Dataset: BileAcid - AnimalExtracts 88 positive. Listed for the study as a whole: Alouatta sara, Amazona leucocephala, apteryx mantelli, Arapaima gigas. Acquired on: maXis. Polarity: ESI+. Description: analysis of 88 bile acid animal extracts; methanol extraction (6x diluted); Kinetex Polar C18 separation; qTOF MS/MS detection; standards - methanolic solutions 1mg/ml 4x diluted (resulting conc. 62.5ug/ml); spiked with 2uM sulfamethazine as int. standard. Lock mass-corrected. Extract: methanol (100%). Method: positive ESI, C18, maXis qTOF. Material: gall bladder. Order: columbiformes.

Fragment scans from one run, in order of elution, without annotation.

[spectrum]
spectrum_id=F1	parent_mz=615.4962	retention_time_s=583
ProductMz   norm. int.
240.0935    6
241.0971    8
285.0069    7
321.2468    5
331.2275    6
333.2411    84
334.2434    17
336.2588    6
355.0625    7
357.0668    6
475.9929    7
559.5166    11
613.4833    6
615.4942    100

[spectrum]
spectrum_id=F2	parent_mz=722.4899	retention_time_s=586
ProductMz   norm. int.
439.2027    17
440.2046    4
495.2649    93
496.2683    27
551.3278    100
552.3309    36
553.3326    7
607.3898    84
608.3936    29
609.3969    7
663.4523    37
664.4551    17
665.4574    4
685.4343    48

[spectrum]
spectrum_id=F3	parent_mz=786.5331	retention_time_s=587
ProductMz   norm. int.
123.0927    7
124.0872    100
125.0842    20
184.0741    4
439.2009    6
495.2660    33
496.2666    10
551.3271    41
552.3311    16
607.3898    34
608.3918    15
609.3943    5
663.4525    21
664.4597    9

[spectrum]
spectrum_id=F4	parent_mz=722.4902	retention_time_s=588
ProductMz   norm. int.
439.2030    18
440.2048    5
495.2648    96
496.2683    28
497.2719    5
551.3275    100
552.3320    36
553.3368    5
607.3890    75
608.3938    28
609.3996    6
663.4531    34
664.4562    16
685.4352    59

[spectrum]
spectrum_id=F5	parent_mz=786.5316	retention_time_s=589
ProductMz   norm. int.
123.0938    6
124.0868    100
125.0807    27
126.0755    9
184.0710    6
439.1989    6
495.2643    30
496.2698    8
551.3270    30
552.3353    12
607.3966    31
608.3949    10
663.4487    26
664.4458    6

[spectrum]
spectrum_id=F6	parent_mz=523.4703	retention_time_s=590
ProductMz   norm. int.
133.9737    6
135.0433    4
151.1532    4
157.0509    4
215.0414    4
523.4702    100

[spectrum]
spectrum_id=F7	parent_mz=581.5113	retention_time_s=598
ProductMz   norm. int.
115.9621    3
117.9587    5
199.0144    3
282.2943    7
311.1315    3
313.0367    3
430.9447    3
579.5040    10
581.5110    100

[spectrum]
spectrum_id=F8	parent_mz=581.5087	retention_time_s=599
ProductMz   norm. int.
121.0976    4
174.9995    4
177.1219    4
195.1184    5
196.1277    4
197.0796    5
210.1458    4
241.0436    4
282.2829    6
283.2776    5
579.3682    5
579.4924    17
581.5108    100

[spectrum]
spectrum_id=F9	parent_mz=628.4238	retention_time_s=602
ProductMz   norm. int.
249.0764    14
277.0737    23
311.0725    20
320.0907    13
529.3192    18
530.3257    28
531.3263    16
571.3568    16
572.3710    100
573.3787    37
574.3688    39
585.3845    24
587.3860    18
588.4025    31

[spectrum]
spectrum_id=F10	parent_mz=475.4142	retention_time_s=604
ProductMz   norm. int.
107.0501    100
108.0529    6
121.0658    4
124.0873    4
133.9795    5
147.0825    6
149.0594    55
163.1125    42
164.1128    4
177.1280    3
276.0708    3
307.1117    8
472.3640    3
473.3533    5

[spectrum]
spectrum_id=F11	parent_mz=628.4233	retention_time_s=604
ProductMz   norm. int.
277.0739    15
311.0771    20
529.3156    22
530.3279    18
532.3192    18
543.3339    14
571.3641    23
572.3762    100
573.3752    45
574.3678    54
585.3771    16
587.3991    21
588.4090    28
605.4059    15

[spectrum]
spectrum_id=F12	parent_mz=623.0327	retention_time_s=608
ProductMz   norm. int.
289.9435    7
331.9554    10
351.9585    9
353.9566    7
393.9698    19
413.9756    15
415.9725    15
455.9854    14
475.9931    27
477.9881    41
540.0057    100
541.0062    11
558.0169    31
623.0319    91

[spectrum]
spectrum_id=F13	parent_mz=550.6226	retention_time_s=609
ProductMz   norm. int.
133.9744    79
193.0155    47
197.0829    44
223.0656    76
268.2561    37
275.9672    46
282.2766    98
287.0272    47
296.2978    100
459.2289    38
487.9818    52

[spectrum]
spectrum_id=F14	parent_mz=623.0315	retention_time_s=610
ProductMz   norm. int.
289.9438    8
329.9572    8
331.9546    11
351.9584    10
393.9713    23
413.9777    18
415.9731    16
455.9886    20
475.9935    21
477.9879    36
540.0064    100
541.0073    11
558.0168    28
623.0320    100

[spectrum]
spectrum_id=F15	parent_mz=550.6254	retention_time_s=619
ProductMz   norm. int.
107.0319    5
115.9643    7
204.9813    5
349.1030    5
378.2157    8
480.0361    6
547.4130    7
548.4800    6
550.6305    100

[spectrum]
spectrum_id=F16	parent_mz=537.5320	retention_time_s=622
ProductMz   norm. int.
135.9771    4
176.9946    4
200.9785    4
201.0163    5
239.0839    4
253.0105    4
281.2947    23
282.2813    100
283.2799    16
299.3054    18

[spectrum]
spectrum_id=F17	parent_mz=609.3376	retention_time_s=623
ProductMz   norm. int.
135.0105    5
205.0440    5
231.0455    6
255.0396    6
277.1907    6
283.2653    5
310.2823    5
329.1684    6
535.2833    5
609.3394    100

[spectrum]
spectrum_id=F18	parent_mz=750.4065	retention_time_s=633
ProductMz   norm. int.
693.3464    2
709.3807    100
710.3827    46
711.3795    50
712.3796    16
713.3876    2
750.4004    2

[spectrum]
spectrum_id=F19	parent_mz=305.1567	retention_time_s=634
ProductMz   norm. int.
212.2383    13
241.8727    5
246.0638    5
303.1913    7
305.1572    100

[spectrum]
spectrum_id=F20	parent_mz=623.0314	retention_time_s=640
ProductMz   norm. int.
289.9432    8
331.9550    10
351.9603    10
393.9727    19
413.9767    16
415.9722    12
455.9848    16
457.9812    7
475.9926    25
477.9893    36
540.0055    100
541.0125    9
558.0148    28
623.0326    83

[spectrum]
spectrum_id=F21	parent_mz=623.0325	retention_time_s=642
ProductMz   norm. int.
331.9551    10
351.9574    8
353.9495    9
393.9712    17
413.9747    13
415.9730    12
455.9916    12
475.9919    22
477.9891    41
478.9928    8
540.0048    100
541.0045    8
558.0178    32
623.0323    78

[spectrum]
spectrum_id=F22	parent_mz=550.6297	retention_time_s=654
ProductMz   norm. int.
95.0885     5
133.9740    11
135.9702    6
153.0901    4
237.1160    5
268.2960    5
272.1038    5
337.1648    5
375.9868    4
415.2697    4
484.1884    6
510.9763    8
550.6271    100

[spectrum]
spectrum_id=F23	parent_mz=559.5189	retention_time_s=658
ProductMz   norm. int.
133.9745    6
135.9677    7
209.1030    5
245.0140    6
343.1497    5
557.4221    6
559.5166    100

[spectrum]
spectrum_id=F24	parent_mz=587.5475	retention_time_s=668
ProductMz   norm. int.
115.9632    4
307.1893    6
375.1855    4
587.5507    100

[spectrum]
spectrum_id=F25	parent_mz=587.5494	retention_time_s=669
ProductMz   norm. int.
117.9623    4
119.1009    4
123.0444    4
133.9739    6
245.1113    4
531.3054    4
585.4044    4
585.5514    4
587.5465    100

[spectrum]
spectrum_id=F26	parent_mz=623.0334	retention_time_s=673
ProductMz   norm. int.
247.9365    9
289.9460    10
292.9206    9
331.9544    12
393.9714    19
413.9771    19
455.9849    21
475.9933    20
477.9878    38
478.9919    10
540.0098    100
558.0240    41
621.4102    9
623.0343    92

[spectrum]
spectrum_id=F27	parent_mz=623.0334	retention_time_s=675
ProductMz   norm. int.
290.9301    9
331.9558    11
351.9602    15
393.9694    18
413.9729    17
415.9744    17
455.9885    14
475.9945    18
477.9917    42
540.0075    99
541.0097    13
558.0112    29
621.4165    16
623.0328    100

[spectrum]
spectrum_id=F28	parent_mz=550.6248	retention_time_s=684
ProductMz   norm. int.
135.9680    5
161.0171    5
214.0150    7
298.3480    8
550.6295    100

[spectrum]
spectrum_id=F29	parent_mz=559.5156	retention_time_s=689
ProductMz   norm. int.
213.1122    6
235.0963    6
335.0126    6
336.9794    7
483.0550    7
490.3603    6
557.4847    6
559.5193    100

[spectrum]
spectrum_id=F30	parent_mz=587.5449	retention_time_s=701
ProductMz   norm. int.
133.9746    7
135.9704    7
183.0049    5
204.0611    5
225.0724    5
244.9906    5
284.0124    6
357.3142    5
362.2382    4
430.3089    5
452.9754    6
585.4860    5
585.5394    6
587.5447    100
